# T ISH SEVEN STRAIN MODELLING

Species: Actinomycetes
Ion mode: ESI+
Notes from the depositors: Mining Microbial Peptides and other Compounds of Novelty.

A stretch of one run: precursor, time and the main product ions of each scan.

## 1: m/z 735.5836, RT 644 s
m/z=142.9232 intensity=3; m/z=142.9586 intensity=1; m/z=255.2559 intensity=1; m/z=303.2235 intensity=1; m/z=303.2828 intensity=1; m/z=309.3361 intensity=1; m/z=310.2722 intensity=1; m/z=310.3076 intensity=1; m/z=311.3293 intensity=1; m/z=427.1286 intensity=1; m/z=603.5270 intensity=1; m/z=733.4578 intensity=1; m/z=733.6567 intensity=2; m/z=735.5922 intensity=100

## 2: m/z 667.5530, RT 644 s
m/z=201.0095 intensity=5; m/z=201.1786 intensity=5; m/z=233.0618 intensity=6; m/z=261.0669 intensity=5; m/z=277.0970 intensity=5; m/z=281.2598 intensity=6; m/z=309.2990 intensity=10; m/z=353.3514 intensity=5; m/z=534.4166 intensity=6; m/z=622.0167 intensity=5; m/z=622.1104 intensity=12; m/z=665.4126 intensity=24; m/z=665.5035 intensity=91; m/z=665.6013 intensity=100

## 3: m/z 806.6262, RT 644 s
m/z=243.1286 intensity=52; m/z=257.2493 intensity=41; m/z=269.1792 intensity=51; m/z=269.2077 intensity=68; m/z=269.2615 intensity=66; m/z=283.2665 intensity=100; m/z=297.2984 intensity=41; m/z=309.2824 intensity=67; m/z=309.3175 intensity=78; m/z=311.2524 intensity=52; m/z=318.2041 intensity=51; m/z=336.9897 intensity=51; m/z=676.6217 intensity=48; m/z=803.6478 intensity=66

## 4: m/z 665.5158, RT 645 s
m/z=132.1069 intensity=36; m/z=211.1238 intensity=39; m/z=222.9949 intensity=36; m/z=233.0741 intensity=66; m/z=245.0704 intensity=36; m/z=256.2811 intensity=35; m/z=378.3297 intensity=38; m/z=409.2989 intensity=49; m/z=437.3098 intensity=43; m/z=662.5140 intensity=61; m/z=662.6234 intensity=48; m/z=663.4943 intensity=35; m/z=663.5706 intensity=100; m/z=663.6321 intensity=49

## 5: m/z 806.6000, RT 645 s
m/z=107.0747 intensity=53; m/z=132.9823 intensity=43; m/z=267.2830 intensity=52; m/z=269.2221 intensity=88; m/z=269.2766 intensity=91; m/z=281.2108 intensity=44; m/z=281.3164 intensity=43; m/z=283.2529 intensity=68; m/z=283.2885 intensity=89; m/z=284.2511 intensity=50; m/z=309.2546 intensity=100; m/z=309.2830 intensity=86; m/z=364.9517 intensity=43; m/z=628.3743 intensity=51

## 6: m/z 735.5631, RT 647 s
m/z=142.9422 intensity=5; m/z=161.1429 intensity=2; m/z=176.0726 intensity=3; m/z=223.0733 intensity=2; m/z=255.2121 intensity=2; m/z=309.2771 intensity=4; m/z=334.2828 intensity=2; m/z=481.2749 intensity=4; m/z=564.9846 intensity=2; m/z=591.5134 intensity=2; m/z=615.3858 intensity=3; m/z=665.5164 intensity=2; m/z=732.6111 intensity=2; m/z=735.5532 intensity=100

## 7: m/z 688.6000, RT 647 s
m/z=117.9579 intensity=32; m/z=161.0903 intensity=36; m/z=171.1306 intensity=46; m/z=217.0649 intensity=39; m/z=255.2141 intensity=73; m/z=255.2534 intensity=43; m/z=256.2157 intensity=46; m/z=283.2637 intensity=62; m/z=309.2570 intensity=100; m/z=339.2918 intensity=45; m/z=339.3279 intensity=34; m/z=407.1567 intensity=35; m/z=646.9147 intensity=42; m/z=686.4706 intensity=46

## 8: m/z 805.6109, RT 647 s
m/z=155.0943 intensity=69; m/z=175.0509 intensity=56; m/z=177.0854 intensity=62; m/z=185.1138 intensity=100; m/z=198.1204 intensity=68; m/z=207.1398 intensity=64; m/z=227.1623 intensity=54; m/z=236.1462 intensity=64; m/z=269.2619 intensity=69; m/z=284.2433 intensity=65; m/z=284.2656 intensity=69; m/z=309.2198 intensity=55; m/z=309.2870 intensity=73; m/z=394.3929 intensity=57

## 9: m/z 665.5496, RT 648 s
m/z=140.9697 intensity=66; m/z=176.0308 intensity=52; m/z=176.0738 intensity=68; m/z=242.0148 intensity=57; m/z=312.2985 intensity=61; m/z=357.2628 intensity=52; m/z=379.2960 intensity=63; m/z=381.2343 intensity=52; m/z=409.3180 intensity=100; m/z=663.4418 intensity=69; m/z=663.4729 intensity=94; m/z=663.5253 intensity=67; m/z=663.5801 intensity=88; m/z=663.6205 intensity=79

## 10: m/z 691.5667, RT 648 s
m/z=98.9796 intensity=32; m/z=177.1035 intensity=34; m/z=195.1201 intensity=35; m/z=283.2317 intensity=36; m/z=307.2450 intensity=34; m/z=309.2924 intensity=48; m/z=311.1312 intensity=35; m/z=327.2188 intensity=46; m/z=363.2177 intensity=36; m/z=437.3462 intensity=33; m/z=495.3216 intensity=47; m/z=689.3840 intensity=37; m/z=689.5108 intensity=100; m/z=689.5566 intensity=53

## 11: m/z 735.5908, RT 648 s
m/z=142.9422 intensity=42; m/z=253.2045 intensity=53; m/z=255.2248 intensity=86; m/z=263.1331 intensity=54; m/z=303.2283 intensity=44; m/z=312.2890 intensity=43; m/z=468.3538 intensity=49; m/z=481.3164 intensity=100; m/z=676.5244 intensity=54; m/z=724.4839 intensity=42; m/z=732.5244 intensity=45; m/z=733.4652 intensity=50; m/z=733.5405 intensity=67; m/z=733.5969 intensity=53

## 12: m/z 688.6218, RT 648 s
m/z=184.8416 intensity=24; m/z=227.1499 intensity=26; m/z=255.1776 intensity=32; m/z=255.2043 intensity=34; m/z=255.2440 intensity=100; m/z=256.2617 intensity=24; m/z=281.1349 intensity=32; m/z=281.2430 intensity=27; m/z=283.2369 intensity=31; m/z=283.2601 intensity=59; m/z=309.2851 intensity=69; m/z=310.2758 intensity=53; m/z=311.2713 intensity=24; m/z=686.5512 intensity=34

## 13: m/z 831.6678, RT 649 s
m/z=142.9519 intensity=33; m/z=164.9064 intensity=32; m/z=205.0827 intensity=28; m/z=269.2384 intensity=66; m/z=298.2824 intensity=28; m/z=309.2188 intensity=31; m/z=309.2567 intensity=100; m/z=310.2404 intensity=39; m/z=311.2727 intensity=39; m/z=559.2790 intensity=38; m/z=645.5010 intensity=30; m/z=761.5721 intensity=36; m/z=765.4155 intensity=32; m/z=765.4586 intensity=42

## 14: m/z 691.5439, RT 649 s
m/z=176.0616 intensity=1; m/z=283.2796 intensity=1; m/z=309.2792 intensity=1; m/z=311.2793 intensity=1; m/z=409.3010 intensity=1; m/z=689.5367 intensity=1; m/z=689.5891 intensity=1; m/z=691.5492 intensity=100

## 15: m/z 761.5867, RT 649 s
m/z=142.9390 intensity=16; m/z=248.1109 intensity=2; m/z=269.2408 intensity=2; m/z=270.2431 intensity=3; m/z=283.2660 intensity=5; m/z=307.2869 intensity=2; m/z=309.2780 intensity=6; m/z=312.3148 intensity=2; m/z=347.1691 intensity=2; m/z=479.2992 intensity=2; m/z=507.3566 intensity=3; m/z=643.5417 intensity=2; m/z=646.5726 intensity=3; m/z=761.5853 intensity=100

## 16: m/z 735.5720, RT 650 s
m/z=142.9409 intensity=8; m/z=170.0788 intensity=2; m/z=176.0558 intensity=3; m/z=177.1133 intensity=3; m/z=209.0398 intensity=3; m/z=309.2624 intensity=3; m/z=359.2145 intensity=2; m/z=426.2901 intensity=3; m/z=481.3536 intensity=5; m/z=583.4560 intensity=4; m/z=676.5935 intensity=3; m/z=733.2913 intensity=3; m/z=733.5653 intensity=4; m/z=735.5693 intensity=100

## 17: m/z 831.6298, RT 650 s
m/z=142.9353 intensity=4; m/z=216.0962 intensity=2; m/z=225.0721 intensity=2; m/z=280.2531 intensity=2; m/z=309.2719 intensity=2; m/z=310.2792 intensity=3; m/z=311.2894 intensity=2; m/z=453.3097 intensity=2; m/z=645.5289 intensity=2; m/z=761.5709 intensity=2; m/z=763.5802 intensity=2; m/z=765.4922 intensity=3; m/z=829.6032 intensity=2; m/z=831.6262 intensity=100

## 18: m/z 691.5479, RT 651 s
m/z=151.0968 intensity=1; m/z=177.1158 intensity=1; m/z=227.1922 intensity=1; m/z=309.1393 intensity=1; m/z=311.2862 intensity=1; m/z=340.2204 intensity=1; m/z=407.1669 intensity=1; m/z=409.2846 intensity=2; m/z=432.9471 intensity=1; m/z=561.0099 intensity=1; m/z=621.4406 intensity=1; m/z=688.6088 intensity=1; m/z=689.6078 intensity=2; m/z=691.5530 intensity=100

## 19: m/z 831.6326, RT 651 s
m/z=109.0970 intensity=3; m/z=142.9354 intensity=13; m/z=157.0797 intensity=3; m/z=164.9193 intensity=3; m/z=199.1309 intensity=3; m/z=200.0930 intensity=3; m/z=283.2691 intensity=3; m/z=307.2914 intensity=3; m/z=309.2750 intensity=10; m/z=310.2841 intensity=7; m/z=375.2912 intensity=3; m/z=485.2643 intensity=3; m/z=788.5206 intensity=4; m/z=831.6232 intensity=100

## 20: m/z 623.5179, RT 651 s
m/z=204.9727 intensity=4; m/z=289.9366 intensity=4; m/z=291.9359 intensity=6; m/z=393.9630 intensity=7; m/z=413.9775 intensity=5; m/z=455.9865 intensity=8; m/z=475.9869 intensity=7; m/z=477.9906 intensity=8; m/z=478.9952 intensity=4; m/z=540.0104 intensity=18; m/z=558.0294 intensity=3; m/z=620.5502 intensity=6; m/z=621.4948 intensity=5; m/z=623.5229 intensity=100

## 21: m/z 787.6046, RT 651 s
m/z=107.9711 intensity=5; m/z=117.0538 intensity=6; m/z=165.0627 intensity=5; m/z=282.2462 intensity=5; m/z=309.2632 intensity=11; m/z=309.2821 intensity=13; m/z=310.2852 intensity=6; m/z=583.4832 intensity=8; m/z=645.5065 intensity=17; m/z=645.5395 intensity=21; m/z=672.4862 intensity=5; m/z=717.5808 intensity=8; m/z=785.5548 intensity=7; m/z=787.6143 intensity=100

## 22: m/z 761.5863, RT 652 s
m/z=123.1269 intensity=1; m/z=142.9369 intensity=11; m/z=199.0963 intensity=1; m/z=222.9785 intensity=2; m/z=269.2548 intensity=2; m/z=283.2463 intensity=3; m/z=367.2096 intensity=2; m/z=368.2073 intensity=2; m/z=479.3406 intensity=1; m/z=617.5207 intensity=2; m/z=639.4497 intensity=3; m/z=645.5389 intensity=5; m/z=759.5524 intensity=2; m/z=761.5876 intensity=100

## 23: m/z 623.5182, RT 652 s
m/z=274.9340 intensity=9; m/z=289.9521 intensity=10; m/z=289.9998 intensity=7; m/z=331.9539 intensity=22; m/z=393.9716 intensity=10; m/z=413.9781 intensity=9; m/z=415.9611 intensity=8; m/z=477.9850 intensity=11; m/z=478.0174 intensity=21; m/z=539.9887 intensity=27; m/z=540.0141 intensity=30; m/z=621.4886 intensity=88; m/z=621.5467 intensity=76; m/z=623.5095 intensity=100

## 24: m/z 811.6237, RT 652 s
m/z=185.0907 intensity=6; m/z=248.9705 intensity=5; m/z=307.2637 intensity=9; m/z=309.2791 intensity=12; m/z=353.1292 intensity=6; m/z=396.2799 intensity=6; m/z=525.3804 intensity=6; m/z=556.9533 intensity=5; m/z=561.5086 intensity=5; m/z=588.5216 intensity=5; m/z=807.6263 intensity=19; m/z=808.6259 intensity=16; m/z=809.6449 intensity=9; m/z=811.6254 intensity=100

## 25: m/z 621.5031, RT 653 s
m/z=283.2685 intensity=3; m/z=327.2261 intensity=2; m/z=331.9561 intensity=2; m/z=393.9745 intensity=4; m/z=413.9946 intensity=3; m/z=455.9797 intensity=3; m/z=457.9924 intensity=2; m/z=476.0078 intensity=3; m/z=477.9887 intensity=4; m/z=540.0099 intensity=14; m/z=558.0240 intensity=2; m/z=619.4886 intensity=3; m/z=619.5580 intensity=5; m/z=621.5107 intensity=100

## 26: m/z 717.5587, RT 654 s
m/z=176.9788 intensity=5; m/z=283.2507 intensity=6; m/z=301.2112 intensity=4; m/z=309.2662 intensity=7; m/z=309.2922 intensity=7; m/z=310.2739 intensity=5; m/z=327.2138 intensity=7; m/z=327.2685 intensity=5; m/z=479.3995 intensity=4; m/z=583.4427 intensity=5; m/z=583.4800 intensity=6; m/z=583.5444 intensity=5; m/z=584.4765 intensity=6; m/z=717.5532 intensity=100

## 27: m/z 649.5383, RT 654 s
m/z=301.2314 intensity=10; m/z=305.2625 intensity=8; m/z=327.2046 intensity=35; m/z=327.2508 intensity=13; m/z=328.2684 intensity=10; m/z=440.0875 intensity=7; m/z=583.4549 intensity=15; m/z=646.5571 intensity=10; m/z=646.6346 intensity=7; m/z=647.3912 intensity=9; m/z=647.4598 intensity=10; m/z=647.5131 intensity=16; m/z=647.5679 intensity=15; m/z=649.5305 intensity=100

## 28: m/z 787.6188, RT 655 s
m/z=145.1158 intensity=2; m/z=167.0578 intensity=4; m/z=184.8923 intensity=2; m/z=309.2857 intensity=10; m/z=312.0414 intensity=2; m/z=313.1212 intensity=2; m/z=425.1939 intensity=2; m/z=645.5381 intensity=7; m/z=646.5515 intensity=5; m/z=647.5532 intensity=3; m/z=718.5731 intensity=5; m/z=727.5206 intensity=2; m/z=785.5955 intensity=4; m/z=787.6240 intensity=100

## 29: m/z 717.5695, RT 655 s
m/z=103.0333 intensity=42; m/z=141.0653 intensity=56; m/z=237.2320 intensity=47; m/z=268.1914 intensity=45; m/z=269.2590 intensity=95; m/z=283.2358 intensity=75; m/z=283.2592 intensity=100; m/z=301.2210 intensity=76; m/z=309.2992 intensity=69; m/z=327.2392 intensity=80; m/z=583.4475 intensity=48; m/z=583.4942 intensity=94; m/z=584.4832 intensity=58; m/z=647.5392 intensity=46

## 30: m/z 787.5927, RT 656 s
m/z=118.9682 intensity=22; m/z=189.1077 intensity=21; m/z=225.1320 intensity=19; m/z=229.1100 intensity=18; m/z=269.2610 intensity=20; m/z=283.2751 intensity=31; m/z=305.1708 intensity=23; m/z=309.2869 intensity=55; m/z=311.2733 intensity=29; m/z=311.3014 intensity=27; m/z=341.3021 intensity=23; m/z=645.5680 intensity=100; m/z=646.5743 intensity=23; m/z=647.5825 intensity=24

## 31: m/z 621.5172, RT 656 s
m/z=241.0727 intensity=8; m/z=287.9529 intensity=10; m/z=289.9446 intensity=9; m/z=393.9684 intensity=12; m/z=394.0014 intensity=10; m/z=415.9981 intensity=13; m/z=455.9892 intensity=12; m/z=457.9919 intensity=11; m/z=476.0009 intensity=9; m/z=478.0005 intensity=24; m/z=540.0205 intensity=44; m/z=541.0330 intensity=11; m/z=558.0280 intensity=20; m/z=621.5234 intensity=100

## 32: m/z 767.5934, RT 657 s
m/z=142.9403 intensity=100; m/z=144.9388 intensity=9; m/z=207.2079 intensity=6; m/z=271.1229 intensity=7; m/z=283.2638 intensity=10; m/z=617.2144 intensity=6; m/z=630.5578 intensity=5; m/z=645.5497 intensity=9; m/z=647.5719 intensity=5; m/z=763.6223 intensity=6; m/z=764.6210 intensity=13; m/z=765.5341 intensity=5; m/z=765.5944 intensity=8; m/z=765.6387 intensity=6

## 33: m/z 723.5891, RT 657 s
m/z=180.0758 intensity=5; m/z=210.1281 intensity=4; m/z=297.3454 intensity=4; m/z=327.2333 intensity=6; m/z=328.2339 intensity=5; m/z=584.4714 intensity=5; m/z=585.5088 intensity=4; m/z=587.5071 intensity=5; m/z=626.4348 intensity=4; m/z=685.4178 intensity=5; m/z=720.6035 intensity=6; m/z=721.5368 intensity=7; m/z=721.6094 intensity=25; m/z=723.5986 intensity=100

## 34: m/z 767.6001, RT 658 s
m/z=142.9378 intensity=100; m/z=176.0627 intensity=14; m/z=215.1198 intensity=14; m/z=354.9785 intensity=11; m/z=389.9190 intensity=11; m/z=617.3715 intensity=13; m/z=645.5550 intensity=21; m/z=646.5443 intensity=22; m/z=647.5502 intensity=14; m/z=763.6069 intensity=28; m/z=764.6085 intensity=30; m/z=765.4798 intensity=19; m/z=765.5421 intensity=11; m/z=765.6096 intensity=34

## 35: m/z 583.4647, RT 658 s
m/z=153.1571 intensity=7; m/z=158.9657 intensity=8; m/z=281.2872 intensity=8; m/z=282.2813 intensity=27; m/z=293.0848 intensity=8; m/z=299.2990 intensity=11; m/z=301.1979 intensity=32; m/z=301.2250 intensity=31; m/z=302.2140 intensity=31; m/z=327.2224 intensity=100; m/z=328.2537 intensity=11; m/z=329.2254 intensity=8; m/z=580.4933 intensity=16; m/z=583.4647 intensity=25

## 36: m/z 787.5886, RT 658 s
m/z=167.0554 intensity=27; m/z=183.0937 intensity=21; m/z=207.1424 intensity=20; m/z=215.0890 intensity=18; m/z=248.2558 intensity=21; m/z=269.2509 intensity=25; m/z=270.2453 intensity=24; m/z=295.2652 intensity=23; m/z=307.2717 intensity=20; m/z=309.2821 intensity=100; m/z=311.2884 intensity=25; m/z=583.4924 intensity=29; m/z=645.5550 intensity=59; m/z=646.5481 intensity=44

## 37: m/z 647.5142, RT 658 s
m/z=179.0643 intensity=27; m/z=197.0865 intensity=25; m/z=227.2095 intensity=31; m/z=301.2283 intensity=26; m/z=309.2777 intensity=31; m/z=310.2804 intensity=26; m/z=327.2251 intensity=100; m/z=368.1618 intensity=28; m/z=371.9323 intensity=28; m/z=492.2664 intensity=30; m/z=609.4830 intensity=53; m/z=629.0014 intensity=25; m/z=645.5562 intensity=46; m/z=645.6552 intensity=28

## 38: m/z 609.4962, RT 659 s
m/z=137.0711 intensity=3; m/z=282.2853 intensity=6; m/z=306.2917 intensity=4; m/z=326.3333 intensity=4; m/z=327.2370 intensity=100; m/z=327.3423 intensity=5; m/z=328.2351 intensity=27; m/z=329.2396 intensity=3; m/z=343.1465 intensity=4; m/z=368.2449 intensity=5; m/z=479.4532 intensity=4; m/z=606.5341 intensity=8; m/z=606.6107 intensity=4; m/z=609.4918 intensity=22

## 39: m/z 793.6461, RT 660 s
m/z=149.1027 intensity=54; m/z=184.9010 intensity=44; m/z=211.1335 intensity=42; m/z=218.0834 intensity=42; m/z=226.9593 intensity=39; m/z=324.3109 intensity=39; m/z=507.3814 intensity=40; m/z=511.3772 intensity=42; m/z=561.4756 intensity=39; m/z=624.4030 intensity=43; m/z=647.3719 intensity=47; m/z=715.9324 intensity=48; m/z=790.7437 intensity=46; m/z=791.6769 intensity=100

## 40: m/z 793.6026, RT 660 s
m/z=158.9764 intensity=53; m/z=166.0511 intensity=65; m/z=238.9111 intensity=51; m/z=283.2470 intensity=66; m/z=296.2764 intensity=56; m/z=309.2635 intensity=56; m/z=309.2988 intensity=61; m/z=359.0788 intensity=51; m/z=397.1899 intensity=50; m/z=671.5568 intensity=84; m/z=789.6198 intensity=70; m/z=791.5296 intensity=100; m/z=791.5715 intensity=69; m/z=791.6756 intensity=76

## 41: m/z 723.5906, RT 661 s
m/z=199.0807 intensity=47; m/z=283.2440 intensity=48; m/z=283.3166 intensity=49; m/z=285.2575 intensity=75; m/z=308.2107 intensity=49; m/z=309.2871 intensity=50; m/z=309.3384 intensity=52; m/z=327.2043 intensity=92; m/z=329.1958 intensity=52; m/z=385.2088 intensity=54; m/z=609.4771 intensity=58; m/z=680.9768 intensity=54; m/z=721.5594 intensity=100; m/z=721.6344 intensity=62

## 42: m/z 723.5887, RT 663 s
m/z=115.9672 intensity=5; m/z=164.1365 intensity=5; m/z=175.0408 intensity=6; m/z=184.9283 intensity=6; m/z=283.2823 intensity=5; m/z=327.2411 intensity=7; m/z=446.2107 intensity=5; m/z=481.2991 intensity=4; m/z=569.5027 intensity=4; m/z=587.5186 intensity=5; m/z=591.5552 intensity=5; m/z=721.5641 intensity=11; m/z=721.6271 intensity=9; m/z=723.5831 intensity=100

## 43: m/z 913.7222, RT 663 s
m/z=283.2584 intensity=20; m/z=284.2621 intensity=8; m/z=421.1338 intensity=3; m/z=469.0393 intensity=3; m/z=472.2525 intensity=3; m/z=493.2597 intensity=3; m/z=525.3627 intensity=3; m/z=576.0248 intensity=3; m/z=700.3816 intensity=3; m/z=843.1754 intensity=3; m/z=848.7427 intensity=3; m/z=913.7341 intensity=100

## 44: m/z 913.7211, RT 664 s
m/z=131.0794 intensity=2; m/z=144.0565 intensity=2; m/z=224.1704 intensity=2; m/z=252.9754 intensity=3; m/z=256.1492 intensity=2; m/z=283.2769 intensity=15; m/z=284.2644 intensity=10; m/z=284.2914 intensity=12; m/z=285.2860 intensity=4; m/z=303.2445 intensity=2; m/z=454.1514 intensity=2; m/z=650.3307 intensity=2; m/z=791.6890 intensity=2; m/z=913.7093 intensity=100

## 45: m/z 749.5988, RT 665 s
m/z=109.9701 intensity=62; m/z=142.9333 intensity=77; m/z=184.9967 intensity=74; m/z=279.1329 intensity=53; m/z=295.2769 intensity=52; m/z=309.2567 intensity=52; m/z=309.3380 intensity=71; m/z=329.2726 intensity=56; m/z=584.4185 intensity=58; m/z=611.5110 intensity=52; m/z=745.5982 intensity=51; m/z=745.6722 intensity=56; m/z=747.5726 intensity=100; m/z=747.7877 intensity=55

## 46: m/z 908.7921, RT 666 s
m/z=127.0512 intensity=2; m/z=163.0575 intensity=2; m/z=239.2296 intensity=2; m/z=283.2735 intensity=100; m/z=284.2680 intensity=25; m/z=311.2746 intensity=3; m/z=312.0367 intensity=3; m/z=327.2065 intensity=2; m/z=327.2916 intensity=3; m/z=369.1439 intensity=2; m/z=547.3790 intensity=2; m/z=667.4099 intensity=2; m/z=752.3223 intensity=2; m/z=865.0037 intensity=2

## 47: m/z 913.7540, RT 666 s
m/z=165.1412 intensity=9; m/z=283.2287 intensity=7; m/z=283.2773 intensity=30; m/z=284.2841 intensity=22; m/z=285.2785 intensity=7; m/z=303.0699 intensity=6; m/z=328.1457 intensity=7; m/z=354.1541 intensity=7; m/z=361.0591 intensity=8; m/z=372.3169 intensity=6; m/z=635.2509 intensity=8; m/z=786.7277 intensity=6; m/z=874.9677 intensity=6; m/z=913.7535 intensity=100

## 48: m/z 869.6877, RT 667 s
m/z=109.0917 intensity=37; m/z=199.0849 intensity=35; m/z=283.2498 intensity=85; m/z=284.2107 intensity=36; m/z=284.2551 intensity=100; m/z=285.2553 intensity=100; m/z=286.2540 intensity=36; m/z=295.1753 intensity=28; m/z=297.2035 intensity=26; m/z=330.2581 intensity=30; m/z=347.1594 intensity=32; m/z=371.2501 intensity=34; m/z=866.5980 intensity=27; m/z=866.6779 intensity=36

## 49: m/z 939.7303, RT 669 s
m/z=175.9579 intensity=47; m/z=272.1673 intensity=29; m/z=283.2283 intensity=100; m/z=283.2571 intensity=94; m/z=284.2043 intensity=30; m/z=284.2782 intensity=69; m/z=309.2485 intensity=63; m/z=310.2703 intensity=82; m/z=310.3303 intensity=27; m/z=311.2802 intensity=56; m/z=463.2181 intensity=29; m/z=718.3302 intensity=28; m/z=869.6318 intensity=31; m/z=937.6758 intensity=55

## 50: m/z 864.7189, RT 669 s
m/z=133.0739 intensity=1; m/z=255.2230 intensity=3; m/z=255.2502 intensity=2; m/z=281.2251 intensity=2; m/z=283.2421 intensity=100; m/z=284.2394 intensity=24; m/z=285.2439 intensity=3; m/z=285.2864 intensity=3; m/z=311.2651 intensity=2; m/z=311.2962 intensity=2; m/z=312.2703 intensity=1; m/z=338.2014 intensity=1; m/z=371.2867 intensity=1; m/z=864.7303 intensity=1

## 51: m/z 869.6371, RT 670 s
m/z=283.2456 intensity=7; m/z=283.2731 intensity=4; m/z=284.2508 intensity=5; m/z=285.2358 intensity=1; m/z=865.6806 intensity=1; m/z=866.6637 intensity=1; m/z=869.6360 intensity=100

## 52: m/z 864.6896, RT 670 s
m/z=133.0724 intensity=1; m/z=226.9457 intensity=1; m/z=255.2251 intensity=3; m/z=255.2500 intensity=3; m/z=283.2455 intensity=87; m/z=283.2702 intensity=100; m/z=284.2466 intensity=20; m/z=285.2115 intensity=2; m/z=285.2720 intensity=3; m/z=311.2326 intensity=2; m/z=311.2585 intensity=4; m/z=311.3085 intensity=3; m/z=327.2632 intensity=1; m/z=339.3225 intensity=1

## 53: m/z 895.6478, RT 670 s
m/z=165.1709 intensity=18; m/z=177.1154 intensity=18; m/z=233.0814 intensity=16; m/z=283.2381 intensity=82; m/z=283.2592 intensity=100; m/z=284.2630 intensity=67; m/z=287.1184 intensity=15; m/z=309.2783 intensity=62; m/z=310.2532 intensity=20; m/z=310.2928 intensity=28; m/z=407.1227 intensity=16; m/z=892.7244 intensity=17; m/z=892.8998 intensity=30; m/z=893.5795 intensity=15

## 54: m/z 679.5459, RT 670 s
m/z=116.9777 intensity=44; m/z=161.0039 intensity=38; m/z=256.2217 intensity=40; m/z=283.2630 intensity=43; m/z=284.2745 intensity=43; m/z=295.1725 intensity=40; m/z=327.2092 intensity=53; m/z=327.2434 intensity=100; m/z=421.3567 intensity=53; m/z=422.3247 intensity=53; m/z=610.4636 intensity=44; m/z=675.4728 intensity=44; m/z=676.5074 intensity=95; m/z=677.5432 intensity=79

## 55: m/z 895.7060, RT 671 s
m/z=283.1523 intensity=21; m/z=283.2602 intensity=86; m/z=283.2852 intensity=100; m/z=284.2054 intensity=19; m/z=284.2811 intensity=92; m/z=309.1867 intensity=22; m/z=309.2375 intensity=74; m/z=309.2938 intensity=78; m/z=310.2249 intensity=36; m/z=310.2610 intensity=32; m/z=310.2987 intensity=94; m/z=311.2983 intensity=19

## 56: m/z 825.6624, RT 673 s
m/z=255.2052 intensity=19; m/z=283.2084 intensity=49; m/z=283.2741 intensity=52; m/z=283.3027 intensity=100; m/z=284.2078 intensity=62; m/z=284.2995 intensity=45; m/z=285.2473 intensity=17; m/z=285.2980 intensity=21; m/z=286.3153 intensity=19; m/z=821.7496 intensity=17; m/z=822.5282 intensity=18; m/z=823.7219 intensity=24; m/z=823.7667 intensity=22; m/z=823.8164 intensity=39

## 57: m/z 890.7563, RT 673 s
m/z=117.0923 intensity=1; m/z=133.0777 intensity=2; m/z=135.1145 intensity=1; m/z=283.2644 intensity=100; m/z=284.2706 intensity=20; m/z=285.2766 intensity=2; m/z=307.2402 intensity=1; m/z=309.2812 intensity=86; m/z=310.2832 intensity=22; m/z=311.2951 intensity=4; m/z=312.3110 intensity=1; m/z=327.2955 intensity=2; m/z=353.3051 intensity=2; m/z=890.7587 intensity=3

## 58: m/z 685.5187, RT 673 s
m/z=180.0968 intensity=10; m/z=227.0021 intensity=8; m/z=257.0829 intensity=8; m/z=301.2403 intensity=10; m/z=407.1787 intensity=9; m/z=597.2346 intensity=9; m/z=617.4953 intensity=100; m/z=617.5782 intensity=29; m/z=618.4733 intensity=23; m/z=618.5118 intensity=36; m/z=618.5633 intensity=19; m/z=619.4576 intensity=10; m/z=619.5403 intensity=18; m/z=682.5592 intensity=11

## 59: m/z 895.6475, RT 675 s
m/z=283.2259 intensity=6; m/z=283.2468 intensity=8; m/z=283.2831 intensity=5; m/z=284.2716 intensity=4; m/z=309.2393 intensity=2; m/z=309.2918 intensity=11; m/z=310.2726 intensity=3; m/z=310.3047 intensity=3; m/z=825.5620 intensity=3; m/z=825.6661 intensity=5; m/z=825.7086 intensity=3; m/z=891.7605 intensity=3; m/z=892.7654 intensity=2; m/z=895.6398 intensity=100

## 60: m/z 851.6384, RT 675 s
m/z=283.2387 intensity=81; m/z=283.2758 intensity=100; m/z=284.2180 intensity=19; m/z=284.2499 intensity=27; m/z=309.2552 intensity=16; m/z=309.2874 intensity=20; m/z=310.2537 intensity=20; m/z=310.2853 intensity=18; m/z=848.5684 intensity=17; m/z=848.6232 intensity=19; m/z=848.7145 intensity=12; m/z=848.7596 intensity=21; m/z=849.6558 intensity=19; m/z=849.7682 intensity=22
